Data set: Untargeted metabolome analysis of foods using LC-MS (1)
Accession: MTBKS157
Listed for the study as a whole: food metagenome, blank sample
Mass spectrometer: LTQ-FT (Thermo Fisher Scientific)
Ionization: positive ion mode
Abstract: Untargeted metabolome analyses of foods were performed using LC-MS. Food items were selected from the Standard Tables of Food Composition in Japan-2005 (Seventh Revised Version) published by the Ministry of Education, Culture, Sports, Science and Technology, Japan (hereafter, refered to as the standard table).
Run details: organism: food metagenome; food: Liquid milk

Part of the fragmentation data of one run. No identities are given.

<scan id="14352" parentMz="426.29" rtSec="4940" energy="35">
<x>353.8458 367.0203 381.3184 384.8861 408.3852</x>
<intensity>9.1 18.4 11.5 31.5 100.0</intensity>
</scan>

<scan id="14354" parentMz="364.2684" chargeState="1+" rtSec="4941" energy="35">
<x>139.0407 140.9587 155.0636 165.1530 167.0697 169.1000 235.1553 276.1671 303.2453 305.2268 313.3538 328.8511 346.2297 347.1917</x>
<intensity>12.6 36.9 28.7 19.8 12.6 21.1 17.8 23.4 12.6 89.0 13.2 19.3 33.6 100.0</intensity>
</scan>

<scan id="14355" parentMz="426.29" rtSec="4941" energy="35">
<x>136.8475 153.1508 203.1766 223.2762 232.2538 261.2302 273.1053 346.7526 373.2315 377.0491 385.4413 406.4696 408.1494 409.3258</x>
<intensity>8.9 7.2 11.5 11.3 11.9 8.6 22.5 18.0 8.2 13.5 6.8 11.2 100.0 35.8</intensity>
</scan>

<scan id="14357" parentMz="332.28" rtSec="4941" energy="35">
<x>183.2186 209.2614 217.1447 221.0815 223.1925 239.1905 252.9040 255.0774 259.2383 261.0140 279.1525 301.1890 314.3595 317.0962</x>
<intensity>10.2 15.3 15.8 10.4 18.9 10.4 15.6 9.8 9.7 19.0 17.5 19.3 100.0 14.0</intensity>
</scan>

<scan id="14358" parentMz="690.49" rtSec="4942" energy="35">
<x>227.1524 361.2080 397.0685 494.4163 530.9776 587.4555 618.2592 630.4436 645.1895 662.7520 673.2624</x>
<intensity>35.9 15.3 33.9 9.5 67.1 38.8 65.0 27.8 31.1 100.0 42.5</intensity>
</scan>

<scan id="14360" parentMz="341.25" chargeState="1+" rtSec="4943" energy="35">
<x>135.0179 147.0438 149.0478 161.0530 247.2017 323.2706</x>
<intensity>2.1 2.3 2.3 2.6 6.1 100.0</intensity>
</scan>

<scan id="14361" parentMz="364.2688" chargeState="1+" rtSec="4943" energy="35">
<x>109.0334 112.8660 133.1402 134.9959 155.0180 226.1665 277.1919 282.8180 295.2281 305.1453 323.3416 346.3850 347.2527 354.8909</x>
<intensity>26.7 16.9 12.2 21.3 16.4 10.4 18.0 27.8 38.7 95.2 20.3 95.1 100.0 10.6</intensity>
</scan>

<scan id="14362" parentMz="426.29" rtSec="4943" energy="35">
<x>230.2044 263.2420 281.0413 321.0236 382.3632 384.9456 408.3705</x>
<intensity>17.8 22.7 28.6 12.3 16.8 11.9 100.0</intensity>
</scan>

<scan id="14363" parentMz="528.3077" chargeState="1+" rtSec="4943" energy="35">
<x>215.0411 217.1725 356.1550 387.3626 443.4040 454.4179 481.9973 486.4830 510.3535</x>
<intensity>8.1 3.5 2.2 79.0 4.2 3.1 2.3 3.0 100.0</intensity>
</scan>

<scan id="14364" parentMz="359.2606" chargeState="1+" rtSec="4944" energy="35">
<x>151.1361 178.9660 183.1777 192.8210 194.1287 199.1055 228.8981 251.0116 297.2526 310.8198 325.1596 328.7941 342.1935 343.0828</x>
<intensity>9.3 10.7 11.3 9.6 9.3 12.5 11.9 19.5 8.9 26.4 14.1 22.1 100.0 30.1</intensity>
</scan>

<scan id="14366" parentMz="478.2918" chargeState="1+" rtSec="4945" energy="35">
<x>245.2687 306.1175 337.3527 417.0753 460.3343</x>
<intensity>3.3 2.1 55.7 8.8 100.0</intensity>
</scan>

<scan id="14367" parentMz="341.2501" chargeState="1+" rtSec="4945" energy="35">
<x>121.0735 135.0624 146.9963 231.1654 247.0977 305.3243 323.2543</x>
<intensity>2.3 2.6 2.9 2.0 6.1 3.5 100.0</intensity>
</scan>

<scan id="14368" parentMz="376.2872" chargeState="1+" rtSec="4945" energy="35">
<x>107.1457 204.1101 225.1611 266.0282 268.1737 271.9875 280.3508 327.3341 328.2645 329.1711 331.1597 340.7504 341.3542 358.7831</x>
<intensity>8.0 8.8 9.2 7.8 7.8 9.7 23.0 47.6 11.4 37.5 6.0 7.0 86.8 100.0</intensity>
</scan>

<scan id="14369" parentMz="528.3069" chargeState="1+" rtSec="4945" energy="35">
<x>199.0410 224.9974 231.0387 386.2504 387.3964 394.3760 427.1260 467.2823 486.6531 490.4910 510.3333 511.3067</x>
<intensity>2.9 4.7 6.6 3.4 52.6 2.9 6.2 13.3 3.7 2.7 100.0 4.9</intensity>
</scan>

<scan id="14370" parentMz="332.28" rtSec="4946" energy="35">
<x>142.9405 165.0943 195.0220 197.0973 201.1819 202.0736 203.2581 209.1279 223.1995 279.0913 288.1305 290.7932 314.2572 323.1645</x>
<intensity>15.7 13.6 19.0 27.2 15.1 15.9 15.9 27.6 24.6 43.9 14.4 12.4 100.0 31.0</intensity>
</scan>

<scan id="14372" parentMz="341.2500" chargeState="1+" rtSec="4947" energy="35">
<x>160.9710 247.1738 323.2752</x>
<intensity>2.1 3.9 100.0</intensity>
</scan>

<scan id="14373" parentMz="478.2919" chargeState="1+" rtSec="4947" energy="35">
<x>150.9688 337.3705 417.1973 429.2890 460.3464</x>
<intensity>2.1 37.5 4.5 2.1 100.0</intensity>
</scan>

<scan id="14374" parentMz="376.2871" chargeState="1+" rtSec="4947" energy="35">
<x>147.1034 162.9669 178.1532 262.0818 281.3540 304.1851 313.2430 323.1106 335.3474 341.2507 342.6926 353.0719 359.2765 366.7868</x>
<intensity>6.8 5.4 5.8 5.5 5.3 4.7 7.1 6.1 5.7 100.0 4.0 16.2 45.9 5.2</intensity>
</scan>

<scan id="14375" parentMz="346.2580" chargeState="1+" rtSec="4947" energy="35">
<x>126.9398 141.0054 169.0473 177.0148 183.1308 213.0269 215.2008 227.2533 231.1977 235.0920 314.8864 318.2500 328.3952 329.1847</x>
<intensity>21.7 26.4 22.5 42.1 42.9 44.2 19.1 46.5 25.6 46.8 70.4 22.7 93.9 100.0</intensity>
</scan>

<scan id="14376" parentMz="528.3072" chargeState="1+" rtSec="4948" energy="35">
<x>164.8871 199.1376 201.2148 217.9214 265.1553 352.2795 360.4280 387.4240 467.5094 485.3207 504.7498 509.6779 510.3150 519.4025</x>
<intensity>3.8 2.8 7.0 4.4 12.0 4.4 6.4 76.1 12.3 11.8 4.2 7.2 100.0 3.3</intensity>
</scan>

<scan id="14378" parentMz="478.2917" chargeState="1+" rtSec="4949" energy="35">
<x>165.2011 337.2360 460.3368</x>
<intensity>2.5 42.1 100.0</intensity>
</scan>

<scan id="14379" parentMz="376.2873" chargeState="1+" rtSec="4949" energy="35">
<x>155.9684 173.0504 178.8895 242.8295 249.3097 250.8437 269.1353 313.2101 317.2601 327.1613 328.1784 334.9849 341.2405 359.3011</x>
<intensity>2.4 3.5 2.5 11.0 2.5 2.5 3.8 2.7 4.1 30.0 9.3 3.0 100.0 41.4</intensity>
</scan>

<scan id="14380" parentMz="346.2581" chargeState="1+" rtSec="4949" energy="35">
<x>137.1358 147.0894 169.1816 192.9473 209.1417 226.0181 237.1263 253.3114 275.1144 293.0825 310.7133 314.9245 328.2058 329.1357</x>
<intensity>8.2 11.8 11.1 14.7 22.4 18.7 22.6 15.2 13.1 48.0 29.3 31.8 77.1 100.0</intensity>
</scan>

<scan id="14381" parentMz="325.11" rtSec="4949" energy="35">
<x>108.9858 143.1061 157.0856 162.8823 212.1296 258.8039 268.1501 269.1978 271.1519 278.7839 288.8747 307.2150</x>
<intensity>2.5 3.0 2.1 3.9 5.8 3.6 100.0 75.6 7.2 2.1 22.7 20.1</intensity>
</scan>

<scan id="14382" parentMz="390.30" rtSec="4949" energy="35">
<x>340.3426 341.3531 355.0678 359.1521 372.9521</x>
<intensity>2.5 100.0 7.0 6.9 4.3</intensity>
</scan>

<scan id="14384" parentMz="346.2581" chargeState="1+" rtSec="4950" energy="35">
<x>163.0623 177.1346 211.2571 212.9167 229.0668 235.2039 239.0767 253.0678 275.2300 293.3000 310.3686 311.2263 328.1936 329.1310</x>
<intensity>18.5 17.2 22.6 25.5 33.2 29.2 27.3 33.1 60.3 86.3 53.1 24.0 100.0 51.5</intensity>
</scan>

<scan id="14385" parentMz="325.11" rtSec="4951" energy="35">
<x>148.9155 169.1343 171.0026 200.0685 223.1311 247.1260 258.9460 268.2183 269.2595 281.2768 283.3485 288.9018 307.2161 308.1978</x>
<intensity>2.3 2.1 4.4 2.2 3.3 4.4 2.5 76.9 100.0 4.6 4.7 26.0 15.7 2.9</intensity>
</scan>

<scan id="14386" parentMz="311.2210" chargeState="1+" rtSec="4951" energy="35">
<x>149.1336 166.9086 191.1723 217.1723 223.0839 225.0625 237.2076 253.1640 267.0341 283.3104 293.2608</x>
<intensity>4.8 3.1 3.1 3.8 5.6 2.9 4.8 2.7 2.4 3.3 100.0</intensity>
</scan>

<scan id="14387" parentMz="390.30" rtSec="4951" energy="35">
<x>341.2909 355.2475 359.0929 372.1044 373.0808</x>
<intensity>100.0 3.9 5.1 3.1 2.6</intensity>
</scan>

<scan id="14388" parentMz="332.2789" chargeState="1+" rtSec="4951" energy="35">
<x>109.1073 165.0108 206.0924 209.0923 260.8917 272.3044 297.3286 314.1761 314.9593</x>
<intensity>81.6 20.6 36.7 24.9 99.4 27.7 43.8 71.6 100.0</intensity>
</scan>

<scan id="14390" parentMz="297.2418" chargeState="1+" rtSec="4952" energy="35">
<x>136.9006 138.9377 150.9687 154.8198 183.1472 197.1654 221.2711 225.0648 233.1663 239.1542 251.1539 261.2247 279.1658 288.1267</x>
<intensity>2.3 6.5 7.4 2.7 4.2 8.1 2.6 3.1 3.3 7.7 6.6 10.0 100.0 4.8</intensity>
</scan>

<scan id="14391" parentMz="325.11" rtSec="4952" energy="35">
<x>118.9435 167.0023 170.9077 185.0324 250.3107 252.8190 268.2465 269.2202 270.8911 279.2359 289.0629 307.0352</x>
<intensity>3.4 3.7 2.2 2.7 2.1 5.0 71.5 100.0 5.8 3.6 15.7 21.6</intensity>
</scan>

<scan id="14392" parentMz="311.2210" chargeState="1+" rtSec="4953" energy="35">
<x>223.0890 224.9359 237.1636 250.9671 267.2989 275.2899 293.2314</x>
<intensity>2.0 4.4 2.3 5.7 2.3 6.3 100.0</intensity>
</scan>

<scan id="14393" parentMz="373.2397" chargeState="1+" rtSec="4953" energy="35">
<x>121.1527 154.1666 155.1606 160.9322 168.8904 185.1660 210.9433 279.3047 355.3315</x>
<intensity>27.6 13.4 14.8 38.6 14.2 4.7 9.1 70.9 100.0</intensity>
</scan>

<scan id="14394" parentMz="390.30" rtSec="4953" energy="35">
<x>341.3365 355.0910 359.0992 372.2047 372.9569</x>
<intensity>100.0 2.4 2.5 3.2 2.4</intensity>
</scan>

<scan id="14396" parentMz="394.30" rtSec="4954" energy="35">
<x>199.0446 243.2068 315.1501 323.1275 359.0811 371.7348 376.2044 376.9835 378.9786</x>
<intensity>12.6 36.9 26.8 8.1 90.2 49.7 100.0 42.3 44.3</intensity>
</scan>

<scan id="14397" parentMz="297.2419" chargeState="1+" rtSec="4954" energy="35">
<x>136.9556 169.0700 196.9336 225.0733 227.1729 229.0532 237.0614 239.0835 243.1841 261.2347 279.2740 288.2109</x>
<intensity>2.4 2.3 6.5 3.1 3.4 2.1 3.0 6.4 3.3 11.3 100.0 2.6</intensity>
</scan>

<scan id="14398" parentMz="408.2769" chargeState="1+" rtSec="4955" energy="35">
<x>131.0812 170.9896 243.1430 265.1636 270.8136 323.3104 327.1158 341.3923 343.1442 359.1641 362.0689 365.0899 373.1436 390.3974</x>
<intensity>12.8 31.4 11.6 20.2 6.8 100.0 27.8 90.2 64.6 37.4 32.3 93.9 30.8 49.0</intensity>
</scan>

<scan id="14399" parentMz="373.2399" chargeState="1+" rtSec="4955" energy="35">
<x>126.8905 151.1054 171.0488 173.0267 179.0773 191.0427 265.1901 279.3049 287.3271 317.0508 332.0810 335.3072 354.2892 355.2943</x>
<intensity>5.4 3.2 5.4 4.6 6.0 3.9 14.7 61.4 4.2 3.2 8.1 4.5 17.9 100.0</intensity>
</scan>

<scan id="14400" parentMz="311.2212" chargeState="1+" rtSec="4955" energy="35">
<x>169.0272 171.0076 183.1989 197.1989 209.1442 227.0203 237.1801 253.0085 257.2312 275.2359 293.2268 294.1579</x>
<intensity>3.1 2.5 5.7 3.6 2.7 3.0 4.9 4.6 2.3 13.4 100.0 6.6</intensity>
</scan>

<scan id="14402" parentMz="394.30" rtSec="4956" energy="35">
<x>104.8811 168.0445 191.1432 203.1554 243.1819 253.1622 285.0279 326.2904 341.2776 353.0574 358.7013 376.1870 377.2218 378.9912</x>
<intensity>10.5 8.6 6.6 6.7 8.7 9.4 10.2 5.5 100.0 4.7 5.2 42.1 17.6 8.7</intensity>
</scan>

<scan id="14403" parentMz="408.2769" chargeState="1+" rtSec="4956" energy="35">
<x>133.1535 172.8838 223.1973 233.1618 257.0440 271.2779 281.3538 323.8097 358.8819 366.1526 372.9115 384.8384 390.4030 391.1359</x>
<intensity>20.2 10.3 10.2 7.9 11.4 16.4 18.0 11.8 20.2 16.0 19.4 25.9 100.0 7.8</intensity>
</scan>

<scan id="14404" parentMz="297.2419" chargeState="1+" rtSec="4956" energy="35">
<x>95.0561 135.1245 149.0208 152.9755 183.1576 196.9819 210.9661 219.2561 223.2062 225.1902 237.1813 239.1855 261.2126 279.1917</x>
<intensity>2.6 3.7 2.4 2.7 3.0 4.6 3.3 4.0 3.2 6.4 3.2 10.7 5.1 100.0</intensity>
</scan>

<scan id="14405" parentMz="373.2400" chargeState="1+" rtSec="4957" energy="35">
<x>157.9050 185.1319 187.0413 195.1140 228.8492 255.3109 256.9117 279.1766 281.1779 283.1234 335.2514 336.6927 338.8170 355.2545</x>
<intensity>6.1 9.6 25.5 6.1 6.6 10.8 7.3 21.7 7.9 8.3 8.4 15.3 7.7 100.0</intensity>
</scan>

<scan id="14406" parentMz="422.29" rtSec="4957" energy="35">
<x>197.0887 225.1811 265.2041 301.9992 319.1639 331.9274 355.3223 363.1587 373.2032 386.3101 401.9062 404.2260 405.3445 416.2114</x>
<intensity>5.2 7.9 100.0 7.5 7.3 6.2 12.7 6.4 27.7 9.4 5.9 30.9 5.6 5.4</intensity>
</scan>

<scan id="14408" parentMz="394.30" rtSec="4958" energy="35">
<x>117.0534 129.0922 160.9711 227.0626 257.9412 359.0996 376.1116 377.7069</x>
<intensity>100.0 60.2 47.2 40.0 48.9 67.5 15.3 67.4</intensity>
</scan>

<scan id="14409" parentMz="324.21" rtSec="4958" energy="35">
<x>212.1136 268.1388</x>
<intensity>2.3 100.0</intensity>
</scan>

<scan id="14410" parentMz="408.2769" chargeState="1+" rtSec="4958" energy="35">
<x>136.9213 154.9419 228.0022 240.9188 271.1925 295.0019 323.4026 341.4222 348.7298 358.0686 367.1398 372.4536 380.0443 391.2083</x>
<intensity>10.3 7.8 8.0 9.7 11.3 12.9 13.4 100.0 18.4 14.1 20.8 55.9 10.6 9.7</intensity>
</scan>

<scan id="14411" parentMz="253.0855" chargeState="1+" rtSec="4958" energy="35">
<x>123.1074 126.9026 129.1459 132.9798 146.9460 150.9756 155.0041 189.0145 195.1836 209.2285 210.9221 225.0240 235.1975 238.1489</x>
<intensity>8.3 9.4 13.4 8.2 12.8 44.1 9.1 9.5 16.9 10.8 13.2 13.7 100.0 15.3</intensity>
</scan>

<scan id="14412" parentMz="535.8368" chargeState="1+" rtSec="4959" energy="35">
<x>327.9802 339.2015 363.9909 401.2370 403.8467 413.1357 472.8799 489.3403 491.0941 501.1177 508.6581 509.8218 517.3647 518.0927</x>
<intensity>40.6 42.1 100.0 55.8 27.5 30.4 18.6 16.9 61.0 54.3 25.4 13.9 79.1 36.3</intensity>
</scan>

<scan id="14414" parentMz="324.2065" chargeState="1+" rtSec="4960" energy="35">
<x>212.0382 268.2430</x>
<intensity>2.5 100.0</intensity>
</scan>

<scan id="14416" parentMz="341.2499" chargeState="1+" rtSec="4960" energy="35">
<x>307.3268 325.2115</x>
<intensity>5.4 100.0</intensity>
</scan>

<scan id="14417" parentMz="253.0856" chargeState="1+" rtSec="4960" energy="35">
<x>107.9881 111.0118 126.8627 133.0729 147.0557 151.0549 164.8244 193.1384 195.2042 197.0731 207.1065 225.0967 232.1771 235.1653</x>
<intensity>9.5 8.4 15.1 10.9 12.8 52.5 10.7 12.3 17.8 31.4 24.6 20.0 8.4 100.0</intensity>
</scan>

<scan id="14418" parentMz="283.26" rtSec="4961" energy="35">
<x>95.1195 100.8668 108.9169 135.0404 149.1464 151.8469 168.9168 171.0295 197.0375 227.0252 239.0662 265.2433 267.8083 274.2273</x>
<intensity>5.1 3.8 3.6 8.0 15.0 4.7 6.2 8.0 4.3 4.1 5.2 100.0 5.0 6.0</intensity>
</scan>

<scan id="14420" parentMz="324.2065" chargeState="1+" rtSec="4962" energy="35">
<x>212.0962 268.1465 306.2613</x>
<intensity>3.7 100.0 2.6</intensity>
</scan>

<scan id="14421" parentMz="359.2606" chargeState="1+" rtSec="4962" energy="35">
<x>172.9868 201.1175 251.2513 341.2477</x>
<intensity>3.5 2.6 23.7 100.0</intensity>
</scan>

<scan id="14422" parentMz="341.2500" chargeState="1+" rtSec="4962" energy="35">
<x>247.1696 307.0959 325.3217</x>
<intensity>3.7 5.0 100.0</intensity>
</scan>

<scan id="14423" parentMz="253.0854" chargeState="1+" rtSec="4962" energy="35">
<x>128.9154 134.8390 151.0190 175.0187 178.9902 185.1033 191.1943 195.0608 199.0939 210.7667 217.1423 225.2178 235.0513 238.1975</x>
<intensity>30.3 10.7 47.9 9.7 8.8 9.0 12.2 11.8 15.5 17.4 27.1 46.6 100.0 26.4</intensity>
</scan>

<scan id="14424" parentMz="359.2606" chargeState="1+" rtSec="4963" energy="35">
<x>162.8526 204.9303 235.1059 243.1653 255.2865 275.1663 310.2671 311.0703 313.9589 323.9975 325.1027 329.1749 342.3913 343.1016</x>
<intensity>7.0 12.2 23.3 8.6 24.3 9.0 23.0 16.6 13.5 22.0 12.0 25.1 100.0 7.6</intensity>
</scan>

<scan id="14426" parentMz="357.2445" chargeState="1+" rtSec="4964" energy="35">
<x>247.2244 251.3108 265.2996 270.9621 315.3850 323.3011 341.2622</x>
<intensity>4.9 16.0 11.9 2.4 3.0 7.4 100.0</intensity>
</scan>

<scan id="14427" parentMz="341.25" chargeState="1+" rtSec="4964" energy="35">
<x>163.0865 247.2480 307.1868 325.2442</x>
<intensity>2.3 2.1 6.6 100.0</intensity>
</scan>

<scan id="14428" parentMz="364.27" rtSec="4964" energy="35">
<x>108.9939 133.0230 152.1052 189.0562 201.1904 203.2402 253.0265 256.2168 305.1956 318.8021 327.7939 329.2826 346.2051 347.2406</x>
<intensity>7.7 13.4 16.6 8.0 13.1 9.0 11.1 24.7 100.0 13.8 13.2 9.6 84.1 82.1</intensity>
</scan>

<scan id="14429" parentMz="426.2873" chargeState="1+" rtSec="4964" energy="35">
<x>218.1825 313.1526 338.2919 359.1765 364.2743 381.3619 385.4130 390.9052 408.1733</x>
<intensity>3.3 3.3 18.0 8.6 8.3 9.9 12.7 4.0 100.0</intensity>
</scan>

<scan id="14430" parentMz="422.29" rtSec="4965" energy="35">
<x>143.1484 172.0571 175.0284 247.2126 260.8555 265.2381 302.9956 314.1608 342.3058 357.1511 371.6861 376.1020 404.0000 405.0262</x>
<intensity>29.2 56.2 24.8 42.6 39.3 100.0 26.7 27.9 65.3 62.1 25.8 32.9 24.6 53.3</intensity>
</scan>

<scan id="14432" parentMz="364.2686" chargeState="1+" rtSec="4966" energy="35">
<x>109.1205 150.9118 159.1489 160.9569 217.2560 259.0884 269.1763 275.1287 275.9993 278.9708 295.3675 305.2378 329.0703 347.2398</x>
<intensity>7.2 9.1 5.5 14.1 5.7 19.6 22.8 10.3 7.6 9.1 9.1 5.8 5.7 100.0</intensity>
</scan>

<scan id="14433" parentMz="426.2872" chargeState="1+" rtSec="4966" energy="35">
<x>327.2278 330.1358 349.9776 355.8727 366.2948 367.3394 368.0698 380.2794 385.4160 389.8190 396.2881 405.5001 408.0936 409.2279</x>
<intensity>5.6 4.5 3.4 4.2 3.8 3.6 4.3 3.7 9.1 4.1 5.4 5.3 100.0 18.9</intensity>
</scan>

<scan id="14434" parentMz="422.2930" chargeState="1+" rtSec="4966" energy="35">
<x>173.1322 211.9715 212.8985 243.2833 265.2841 291.3050 310.3178 334.3331 355.1896 373.1975 380.1078 387.0732 404.1789 405.1562</x>
<intensity>12.2 15.0 8.2 12.2 100.0 11.0 10.4 21.7 42.6 35.9 24.5 36.4 33.5 31.9</intensity>
</scan>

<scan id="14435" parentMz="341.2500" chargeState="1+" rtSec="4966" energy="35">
<x>121.9688 174.8833 217.0606 218.2486 248.2111 293.0920 311.2876 323.6833 324.2934 325.0687</x>
<intensity>2.2 2.1 3.0 2.4 3.6 8.8 2.7 12.2 100.0 3.8</intensity>
</scan>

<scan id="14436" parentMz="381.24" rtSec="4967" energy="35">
<x>279.2657 301.1089 322.0816 332.0607 339.8768 345.1521 350.2769 363.2478</x>
<intensity>25.2 9.1 12.6 9.1 16.5 9.6 30.4 100.0</intensity>
</scan>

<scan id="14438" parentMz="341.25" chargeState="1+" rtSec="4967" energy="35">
<x>135.1104 146.9687 188.9884 323.3425</x>
<intensity>2.8 2.9 2.0 100.0</intensity>
</scan>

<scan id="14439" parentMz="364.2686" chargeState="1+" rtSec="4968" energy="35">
<x>131.0764 144.8177 181.0527 189.1472 197.0532 230.9946 245.0515 255.1542 274.0996 305.2031 306.1810 333.1325 346.0758 346.9936</x>
<intensity>16.0 16.2 23.8 14.2 19.6 25.7 12.1 14.3 21.5 86.2 22.2 10.9 40.7 100.0</intensity>
</scan>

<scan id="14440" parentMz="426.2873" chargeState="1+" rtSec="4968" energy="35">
<x>160.0949 181.1026 281.1999 293.8402 299.3162 328.3617 340.2708 341.2856 350.1136 372.3089 385.3113 408.2852 409.3669 417.8703</x>
<intensity>8.4 11.1 17.6 8.7 16.8 7.0 35.0 13.6 6.6 17.8 13.9 100.0 11.6 12.3</intensity>
</scan>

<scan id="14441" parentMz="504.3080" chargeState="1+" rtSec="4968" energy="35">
<x>363.2721 469.2503 483.1403 486.2843 487.2673</x>
<intensity>100.0 2.2 2.2 9.4 4.0</intensity>
</scan>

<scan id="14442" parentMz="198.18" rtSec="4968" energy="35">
<x>68.9424 81.0713 82.9684 85.9662 93.0146 94.9706 96.9835 107.0666 109.9666 110.9169 114.0994 120.9447 135.0956 180.0540</x>
<intensity>31.1 37.5 100.0 37.9 43.0 28.2 99.0 57.8 27.4 58.5 32.0 76.8 27.0 45.6</intensity>
</scan>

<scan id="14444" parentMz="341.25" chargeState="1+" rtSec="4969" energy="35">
<x>120.9904 135.1115 146.9812 247.1946 323.3329</x>
<intensity>3.1 2.3 2.6 3.9 100.0</intensity>
</scan>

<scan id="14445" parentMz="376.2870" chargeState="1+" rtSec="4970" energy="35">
<x>118.9010 161.0139 241.2562 259.2762 271.0620 281.0262 288.2908 305.2206 327.2626 341.3333 345.1188 357.6682 358.3781 359.2071</x>
<intensity>5.0 5.0 5.4 4.3 4.3 6.6 4.8 4.2 44.0 100.0 22.5 7.3 29.2 31.8</intensity>
</scan>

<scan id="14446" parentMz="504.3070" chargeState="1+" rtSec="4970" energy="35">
<x>363.3192 443.5429 486.3978 487.2532</x>
<intensity>100.0 4.1 13.0 2.5</intensity>
</scan>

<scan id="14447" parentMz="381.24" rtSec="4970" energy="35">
<x>215.1778 294.0447 323.0499 325.3110 340.0258 345.2405 363.2000 363.9453</x>
<intensity>4.2 2.7 3.8 2.9 2.7 4.2 100.0 6.9</intensity>
</scan>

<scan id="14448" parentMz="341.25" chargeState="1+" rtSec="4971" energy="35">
<x>149.1314 293.2018 306.7087 311.2523 323.3215 324.3242</x>
<intensity>2.4 7.5 2.9 3.0 12.6 100.0</intensity>
</scan>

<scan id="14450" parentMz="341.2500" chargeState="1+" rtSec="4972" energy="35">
<x>135.0427 247.2553 323.3213</x>
<intensity>3.8 6.3 100.0</intensity>
</scan>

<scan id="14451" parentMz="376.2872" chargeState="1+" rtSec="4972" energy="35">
<x>291.0806 316.2646 317.3547 327.3229 341.3592 348.0070 357.7533 359.1190</x>
<intensity>14.0 10.5 13.7 35.9 100.0 9.5 6.0 78.3</intensity>
</scan>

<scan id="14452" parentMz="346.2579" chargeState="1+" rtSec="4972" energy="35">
<x>122.9182 124.9024 171.1212 191.0667 193.0860 211.2181 239.2979 243.1418 253.1802 287.2322 310.1565 311.2072 315.0442 329.2235</x>
<intensity>37.5 55.0 61.4 39.4 49.0 46.7 28.1 78.7 79.8 28.0 100.0 34.3 71.7 80.2</intensity>
</scan>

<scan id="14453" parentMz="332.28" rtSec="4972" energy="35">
<x>137.0460 141.1381 147.1917 166.1147 197.0591 209.1905 225.1830 238.2209 244.7951 265.3150 268.0587 279.3380 295.9187 315.2370</x>
<intensity>95.9 26.3 47.0 29.7 94.2 48.7 41.9 49.2 58.7 44.7 70.8 100.0 28.0 71.8</intensity>
</scan>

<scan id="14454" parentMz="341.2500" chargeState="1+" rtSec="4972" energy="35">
<x>122.9612 147.9618 170.9173 204.1326 293.1523 311.1948 324.2754 325.1994</x>
<intensity>4.5 5.7 3.1 2.3 3.7 6.9 100.0 2.4</intensity>
</scan>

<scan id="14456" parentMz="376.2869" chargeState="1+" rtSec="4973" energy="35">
<x>135.0693 140.1154 155.1645 183.1447 251.2541 281.0869 305.3510 306.0280 313.1064 327.2195 341.2913 345.0912 353.2217 359.2212</x>
<intensity>2.7 3.1 2.6 3.7 4.1 4.3 6.0 3.3 2.6 29.2 100.0 14.1 8.4 59.0</intensity>
</scan>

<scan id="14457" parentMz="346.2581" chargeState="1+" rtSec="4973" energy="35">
<x>127.0179 146.9962 153.0214 163.1107 193.1367 197.1131 251.2719 267.2844 275.2353 279.2847 293.3042 310.3461 328.3953 329.2086</x>
<intensity>17.7 15.7 19.3 15.7 16.1 24.9 32.2 20.0 17.2 43.6 39.0 22.3 100.0 40.1</intensity>
</scan>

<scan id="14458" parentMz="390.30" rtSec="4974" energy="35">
<x>341.3177 354.3512 355.3816 359.0088</x>
<intensity>100.0 2.1 3.4 4.9</intensity>
</scan>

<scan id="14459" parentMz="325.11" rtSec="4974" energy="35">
<x>145.0203 157.0418 167.2125 186.9821 226.2520 247.0803 258.9265 268.2546 269.1660 269.8228 270.9607 289.1798 307.3055 310.8648</x>
<intensity>2.4 2.2 2.2 2.3 4.1 4.3 3.2 66.6 100.0 2.6 7.2 6.2 31.9 2.5</intensity>
</scan>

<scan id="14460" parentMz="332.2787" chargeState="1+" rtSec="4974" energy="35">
<x>111.0589 135.0524 161.1726 175.0907 223.2164 224.0625 225.2370 240.7716 268.8736 311.9281 314.7986</x>
<intensity>36.3 59.5 21.3 15.4 98.4 20.2 19.8 42.2 49.4 100.0 46.3</intensity>
</scan>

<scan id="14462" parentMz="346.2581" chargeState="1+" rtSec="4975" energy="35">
<x>156.9385 161.0940 183.0537 197.0025 235.2293 251.3035 270.1650 275.2321 287.1053 301.9169 310.6968 311.3093 328.0468 329.1366</x>
<intensity>22.4 18.9 13.1 12.5 23.6 46.7 27.4 12.5 15.7 34.9 52.4 8.6 100.0 51.6</intensity>
</scan>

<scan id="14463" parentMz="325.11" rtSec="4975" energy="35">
<x>127.1259 144.8374 158.9571 163.1506 180.9361 212.2390 247.2604 265.2713 268.2252 269.2098 271.0941 288.8807 306.9749 309.3792</x>
<intensity>4.2 5.4 3.9 13.8 2.9 4.0 4.7 4.2 89.0 100.0 11.9 22.5 38.9 4.8</intensity>
</scan>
